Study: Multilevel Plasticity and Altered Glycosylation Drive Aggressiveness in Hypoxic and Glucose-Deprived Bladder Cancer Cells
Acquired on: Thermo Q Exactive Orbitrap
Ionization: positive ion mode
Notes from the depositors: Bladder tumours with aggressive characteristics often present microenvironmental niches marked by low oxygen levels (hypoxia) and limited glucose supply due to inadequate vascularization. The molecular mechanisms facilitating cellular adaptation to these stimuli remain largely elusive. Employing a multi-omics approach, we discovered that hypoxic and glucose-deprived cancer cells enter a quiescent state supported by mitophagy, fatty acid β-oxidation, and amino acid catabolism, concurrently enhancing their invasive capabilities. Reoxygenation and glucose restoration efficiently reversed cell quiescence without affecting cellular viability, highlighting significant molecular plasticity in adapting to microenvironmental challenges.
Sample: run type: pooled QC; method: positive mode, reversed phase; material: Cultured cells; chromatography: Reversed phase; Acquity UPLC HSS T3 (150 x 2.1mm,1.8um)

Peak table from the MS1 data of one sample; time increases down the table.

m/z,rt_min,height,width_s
81.517,3.99,6.7e4,17
218.139,4.01,1.9e5,7
140.115,4.01,6.5e4,24
182.994,4.01,6.4e4,15
201.112,4.03,1.5e5,7
113.096,4.03,1.4e5,135
84.012,4.03,1.1e5,294
102.007,4.03,9.1e4,11
160.987,4.03,8.2e4,47
129.959,4.06,2.8e5,316
113.932,4.06,1.9e5,35
113.997,4.06,1.7e5,26
160.043,4.06,1.7e5,5
335.106,4.06,1.5e5,5
220.182,4.06,1.4e5,393
512.475,4.06,1.1e5,54
136.032,4.08,3.5e5,15
82.023,4.08,3.5e5,297
99.532,4.08,3.5e5,435
155.002,4.08,1.8e5,11
297.926,4.08,1.8e5,185
162.099,4.08,6.7e4,6
281.165,4.08,6.3e4,15
157.974,4.08,6.1e4,18
113.972,4.10,1.8e5,15
119.050,4.10,1.4e5,24
137.000,4.10,9.8e4,139
110.016,4.10,7.0e4,9
511.472,4.12,3.2e5,29
124.076,4.12,7.7e4,66
222.961,4.12,7.5e4,22
126.956,4.12,6.1e4,10
111.985,4.14,2.8e5,314
253.063,4.14,2.0e5,7
135.117,4.14,1.6e5,426
204.102,4.14,1.4e5,211
102.062,4.14,6.5e4,11
204.138,4.16,2.5e5,12
113.996,4.18,1.9e5,24
155.041,4.18,1.6e5,35
113.932,4.18,1.4e5,6
154.940,4.18,1.2e5,6
138.063,4.18,7.8e4,19
206.118,4.18,7.4e4,20
117.006,4.18,7.3e4,9
153.054,4.18,6.8e4,34
286.892,4.20,3.5e5,224
136.064,4.20,2.4e5,24
165.983,4.20,2.4e5,252
135.980,4.20,1.7e5,11
143.085,4.20,1.1e5,179
215.164,4.20,6.6e4,9
172.019,4.20,6.1e4,11
195.994,4.22,1.7e5,290
298.925,4.22,8.9e4,166
183.052,4.22,8.3e4,36
379.084,4.22,7.2e4,34
74.033,4.22,6.9e4,11
104.009,4.22,6.6e4,10
129.053,4.22,6.4e4,10
281.095,4.22,6.2e4,6
114.124,4.22,6.2e4,9
178.991,4.24,1.9e5,273
326.920,4.24,1.1e5,252
131.086,4.24,6.6e4,25
155.987,4.26,1.6e5,250
180.027,4.26,9.3e4,50
302.914,4.26,7.1e4,14
417.846,4.28,1.3e5,157
114.059,4.28,6.0e4,14
223.988,4.30,1.3e5,313
133.101,4.33,3.4e5,67
161.050,4.33,1.7e5,176
191.104,4.33,1.2e5,27
90.009,4.35,3.4e5,24
296.965,4.35,1.6e5,156
136.039,4.35,8.9e4,27
182.919,4.35,8.1e4,118
141.127,4.35,7.1e4,40
102.007,4.35,7.1e4,11
255.044,4.35,6.9e4,20
170.154,4.35,6.1e4,10
127.021,4.35,5.7e4,11
134.039,4.35,5.6e4,9
339.136,4.37,2.4e5,7
136.031,4.37,1.9e5,26
155.002,4.37,1.4e5,16
164.107,4.37,9.6e4,74
166.023,4.37,9.2e4,35
93.070,4.37,7.2e4,21
110.027,4.37,7.0e4,7
135.979,4.39,2.3e5,16
154.939,4.39,1.6e5,19
266.172,4.39,1.5e5,5
323.164,4.39,1.3e5,5
198.185,4.39,1.2e5,6
109.990,4.39,1.2e5,108
181.159,4.39,1.0e5,16
190.159,4.41,8.4e4,33
202.102,4.41,8.2e4,25
117.960,4.41,7.1e4,60
208.169,4.41,6.7e4,6
445.120,4.41,6.6e4,17
172.977,4.43,7.4e4,41
162.099,4.43,6.7e4,16
222.961,4.43,6.0e4,10
117.091,4.43,5.9e4,17
136.064,4.45,2.4e5,22
268.063,4.45,1.3e5,6
195.102,4.45,1.0e5,403
196.004,4.45,6.2e4,10
149.030,4.45,5.8e4,5
150.091,4.47,1.1e5,395
128.514,4.47,1.0e5,32
249.185,4.47,9.2e4,41
176.032,4.47,7.1e4,14
110.051,4.49,9.9e4,262
185.116,4.49,8.4e4,17
126.024,4.49,8.0e4,30
91.055,4.49,7.6e4,45
180.027,4.49,7.0e4,9
150.951,4.49,5.7e4,7
152.036,4.51,2.4e5,384
285.894,4.51,1.2e5,215
213.149,4.51,8.9e4,12
610.183,4.51,7.9e4,76
74.531,4.51,7.8e4,28
190.126,4.51,7.8e4,6
93.070,4.51,7.0e4,14
98.539,4.51,6.6e4,10
195.138,4.53,2.7e5,12
281.165,4.53,8.9e4,72
230.175,4.53,8.2e4,7
168.980,4.53,6.4e4,11
179.143,4.53,6.2e4,17
135.978,4.55,2.3e5,6
113.960,4.57,1.6e5,61
154.984,4.57,1.4e5,41
190.123,4.57,9.8e4,67
179.072,4.57,9.0e4,165
192.175,4.57,8.4e4,7
183.051,4.57,8.3e4,30
211.169,4.57,7.1e4,17
167.070,4.57,6.4e4,10
195.174,4.60,8.6e4,97
110.016,4.60,7.8e4,37
277.128,4.61,2.4e5,7
214.180,4.61,2.0e5,14
299.110,4.61,1.8e5,5
236.162,4.61,1.2e5,9
170.154,4.61,9.4e4,137
219.113,4.61,8.6e4,18
148.475,4.61,8.3e4,35
183.138,4.61,8.0e4,29
206.118,4.61,5.9e4,15
154.997,4.63,1.7e5,160
243.922,4.63,1.5e5,200
258.897,4.63,1.1e5,196
217.047,4.63,7.3e4,27
401.874,4.63,7.1e4,18
113.932,4.65,1.5e5,37
98.516,4.65,1.1e5,19
288.906,4.65,8.1e4,10
163.991,4.65,7.6e4,22
83.015,4.68,9.0e4,329
140.488,4.68,8.1e4,22
115.964,4.70,1.9e5,240
124.044,4.70,1.8e5,347
113.960,4.70,1.4e5,40
154.985,4.70,1.3e5,56
249.939,4.70,1.0e5,98
512.476,4.70,1.0e5,41
154.123,4.70,6.3e4,8
281.953,4.72,1.3e5,178
136.005,4.72,1.1e5,9
150.951,4.72,6.3e4,14
251.125,4.74,1.0e5,21
225.029,4.74,9.9e4,47
215.125,4.74,9.5e4,77
537.166,4.74,8.7e4,56
202.102,4.74,7.3e4,14
101.080,4.74,6.4e4,11
224.012,4.76,1.4e5,248
219.972,4.76,1.3e5,101
108.001,4.76,1.1e5,200
258.065,4.76,9.7e4,298
168.980,4.76,9.2e4,9
131.086,4.76,7.5e4,17
153.998,4.76,7.3e4,46
196.004,4.76,6.4e4,22
102.007,4.76,6.1e4,12
170.985,4.78,2.3e5,229
154.486,4.78,1.3e5,84
98.516,4.78,9.5e4,16
164.127,4.78,6.2e4,17
88.510,4.80,3.5e5,278
110.519,4.80,1.6e5,218
141.051,4.80,1.5e5,345
116.002,4.80,1.3e5,287
272.920,4.80,1.0e5,184
